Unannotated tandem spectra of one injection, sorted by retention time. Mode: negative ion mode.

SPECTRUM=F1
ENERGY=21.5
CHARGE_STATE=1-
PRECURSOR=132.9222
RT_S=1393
mz,intensity
115.9193,1.00
132.9221,0.20
100.9320,0.06
116.9195,0.04
$$$$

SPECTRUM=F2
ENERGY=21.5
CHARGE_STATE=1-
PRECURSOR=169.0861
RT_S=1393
mz,intensity
125.0958,1.00
169.0865,0.29
71.0484,0.06
85.0735,0.06
90.0955,0.05
$$$$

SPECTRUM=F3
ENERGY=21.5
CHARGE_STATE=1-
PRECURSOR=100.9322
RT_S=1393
mz,intensity
100.9321,1.00
76.9153,0.01
$$$$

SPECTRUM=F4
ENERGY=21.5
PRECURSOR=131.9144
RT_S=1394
mz,intensity
115.9193,1.00
99.9243,0.11
100.9322,0.07
70.7655,0.07
70.7611,0.06
50.5643,0.02
129.5254,0.02
$$$$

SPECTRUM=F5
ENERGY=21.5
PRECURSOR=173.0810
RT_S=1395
mz,intensity
173.0809,1.00
111.0800,0.52
108.9035,0.09
116.9280,0.09
129.8778,0.08
145.0845,0.08
$$$$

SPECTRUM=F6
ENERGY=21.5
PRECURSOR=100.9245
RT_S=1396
mz,intensity
100.9245,1.00
84.8918,0.02
$$$$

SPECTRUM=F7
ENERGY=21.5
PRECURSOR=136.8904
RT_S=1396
mz,intensity
136.8904,1.00
93.0331,0.18
93.0443,0.09
50.9391,0.03
$$$$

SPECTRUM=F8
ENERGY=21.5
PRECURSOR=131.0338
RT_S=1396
mz,intensity
113.9249,1.00
99.9243,0.42
87.0436,0.36
85.0644,0.11
$$$$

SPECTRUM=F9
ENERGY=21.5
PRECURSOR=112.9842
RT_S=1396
mz,intensity
68.9942,1.00
112.9841,0.11
$$$$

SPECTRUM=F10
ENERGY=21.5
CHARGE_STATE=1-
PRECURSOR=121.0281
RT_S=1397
mz,intensity
121.0282,1.00
70.2131,0.28
97.2640,0.04
84.5428,0.03
111.4477,0.03
72.5986,0.03
100.7984,0.03
64.8651,0.03
$$$$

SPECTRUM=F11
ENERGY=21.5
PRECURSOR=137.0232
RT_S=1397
mz,intensity
93.0330,1.00
137.0240,0.99
93.0441,0.39
74.0571,0.15
$$$$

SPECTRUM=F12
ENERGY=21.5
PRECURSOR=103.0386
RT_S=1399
mz,intensity
57.0331,1.00
103.0383,0.28
100.9245,0.26
59.0488,0.14
90.9165,0.11
$$$$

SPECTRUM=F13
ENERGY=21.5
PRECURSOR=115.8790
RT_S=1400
mz,intensity
99.9243,1.00
71.1001,0.06
115.8809,0.06
71.0960,0.05
$$$$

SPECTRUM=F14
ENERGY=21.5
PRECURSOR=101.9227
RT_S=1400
mz,intensity
101.9226,1.00
99.9243,1.00
69.0552,0.05
57.0331,0.05
$$$$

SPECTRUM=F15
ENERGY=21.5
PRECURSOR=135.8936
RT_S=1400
mz,intensity
135.8935,1.00
70.1039,0.29
130.0450,0.06
103.8970,0.06
$$$$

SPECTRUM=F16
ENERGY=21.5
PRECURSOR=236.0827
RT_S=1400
mz,intensity
178.0404,1.00
176.0242,0.97
236.0806,0.44
91.9301,0.29
204.9397,0.28
174.0083,0.22
203.9408,0.18
58.0046,0.16
103.9192,0.15
145.0976,0.15
101.8691,0.14
$$$$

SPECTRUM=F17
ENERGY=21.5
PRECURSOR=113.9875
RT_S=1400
mz,intensity
68.9942,1.00
69.9976,0.82
113.9876,0.14
97.9300,0.13
59.0487,0.03
73.9661,0.02
57.0330,0.02
$$$$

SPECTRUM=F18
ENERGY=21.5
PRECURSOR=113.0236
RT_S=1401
mz,intensity
68.9942,1.00
$$$$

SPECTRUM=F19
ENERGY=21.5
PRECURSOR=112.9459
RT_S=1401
mz,intensity
68.9942,1.00
$$$$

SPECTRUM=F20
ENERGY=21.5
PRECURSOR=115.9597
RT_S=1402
mz,intensity
99.9243,1.00
115.9621,0.05
$$$$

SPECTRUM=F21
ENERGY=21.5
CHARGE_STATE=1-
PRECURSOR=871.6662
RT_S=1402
mz,intensity
209.0820,1.00
182.0496,0.99
278.9490,0.99
143.8722,0.94
$$$$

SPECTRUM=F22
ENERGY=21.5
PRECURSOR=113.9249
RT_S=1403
mz,intensity
113.9249,1.00
68.9942,0.63
69.9976,0.59
97.9299,0.09
59.0488,0.02
57.0330,0.02
$$$$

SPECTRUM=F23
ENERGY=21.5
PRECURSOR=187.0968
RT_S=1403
mz,intensity
187.0969,1.00
125.0958,0.42
159.8927,0.21
158.8924,0.20
143.8976,0.16
70.9163,0.14
142.8972,0.13
70.9206,0.11
113.9247,0.07
115.9197,0.06
169.0865,0.05
99.9241,0.05
164.9928,0.04
$$$$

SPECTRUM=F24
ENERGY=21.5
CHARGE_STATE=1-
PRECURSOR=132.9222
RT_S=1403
mz,intensity
115.9193,1.00
132.9222,0.23
100.9321,0.08
116.9194,0.04
$$$$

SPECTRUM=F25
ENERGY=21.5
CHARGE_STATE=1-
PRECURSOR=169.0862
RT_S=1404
mz,intensity
125.0959,1.00
169.0858,0.45
70.4453,0.41
70.4412,0.15
110.2299,0.10
52.6110,0.09
125.0592,0.08
115.2025,0.08
84.7360,0.08
52.5418,0.07
$$$$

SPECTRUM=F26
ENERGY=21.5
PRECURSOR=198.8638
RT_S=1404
mz,intensity
198.8641,1.00
156.8937,0.09
166.8898,0.06
$$$$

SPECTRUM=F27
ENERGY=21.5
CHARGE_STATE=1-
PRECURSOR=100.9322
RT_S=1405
mz,intensity
100.9321,1.00
83.9295,0.01
$$$$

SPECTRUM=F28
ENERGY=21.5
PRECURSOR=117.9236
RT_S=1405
mz,intensity
117.9273,1.00
99.9243,0.70
100.9245,0.10
101.9226,0.01
$$$$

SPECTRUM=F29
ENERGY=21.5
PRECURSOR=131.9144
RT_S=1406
mz,intensity
115.9193,1.00
99.9243,0.09
100.9321,0.05
$$$$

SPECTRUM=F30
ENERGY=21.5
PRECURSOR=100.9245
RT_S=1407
mz,intensity
100.9321,1.00
100.9246,0.37
99.9243,0.32
100.9025,0.01
100.9652,0.01
101.0230,0.01
$$$$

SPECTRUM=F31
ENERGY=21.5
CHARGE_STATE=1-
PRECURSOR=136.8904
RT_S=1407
mz,intensity
136.8905,1.00
93.0329,0.11
70.9835,0.10
93.0443,0.05
58.9932,0.02
67.0450,0.02
$$$$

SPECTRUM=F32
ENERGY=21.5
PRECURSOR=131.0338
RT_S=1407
mz,intensity
113.9249,1.00
99.9243,0.44
87.0437,0.24
131.0336,0.12
85.0643,0.09
127.1116,0.06
$$$$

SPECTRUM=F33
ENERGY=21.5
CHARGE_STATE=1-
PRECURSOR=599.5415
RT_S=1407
mz,intensity
599.5408,1.00
71.1278,0.16
71.1318,0.09
66.6172,0.06
67.6023,0.05
222.8065,0.04
576.4245,0.04
93.1335,0.04
51.7792,0.04
$$$$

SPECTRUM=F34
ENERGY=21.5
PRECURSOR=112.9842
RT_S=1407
mz,intensity
68.9942,1.00
112.9842,0.10
$$$$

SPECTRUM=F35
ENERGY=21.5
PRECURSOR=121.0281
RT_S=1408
mz,intensity
121.0281,1.00
87.0929,0.03
109.0950,0.03
$$$$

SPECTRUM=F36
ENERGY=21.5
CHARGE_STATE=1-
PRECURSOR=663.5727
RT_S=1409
mz,intensity
663.5726,1.00
619.5814,0.07
313.6599,0.03
56.0863,0.02
$$$$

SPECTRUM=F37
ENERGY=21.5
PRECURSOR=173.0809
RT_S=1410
mz,intensity
173.0810,1.00
111.0802,0.41
99.9244,0.18
116.9275,0.10
59.0123,0.10
115.9192,0.09
145.0857,0.08
82.8671,0.06
$$$$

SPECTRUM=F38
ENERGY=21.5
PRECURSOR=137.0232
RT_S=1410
mz,intensity
93.0331,1.00
137.0230,0.93
93.0442,0.45
64.0458,0.19
52.9757,0.17
$$$$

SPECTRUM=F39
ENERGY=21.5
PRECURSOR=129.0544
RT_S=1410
mz,intensity
71.1281,1.00
71.1315,0.81
71.1233,0.76
129.0551,0.48
118.7480,0.38
79.0417,0.34
59.7731,0.33
60.8376,0.32
$$$$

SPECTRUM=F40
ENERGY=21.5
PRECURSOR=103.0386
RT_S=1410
mz,intensity
57.0331,1.00
59.0487,0.28
100.9244,0.18
103.0386,0.16
99.9246,0.08
$$$$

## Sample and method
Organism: Solanum lycopersicum
Instrument: Thermo Q Exactive Plus Orbitrap
Treatment: hypoxia (48 h waterlogging)
Extract: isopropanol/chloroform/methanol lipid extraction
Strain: Moneymaker
Method: C30 reversed phase, negative mode
Material: roots
Run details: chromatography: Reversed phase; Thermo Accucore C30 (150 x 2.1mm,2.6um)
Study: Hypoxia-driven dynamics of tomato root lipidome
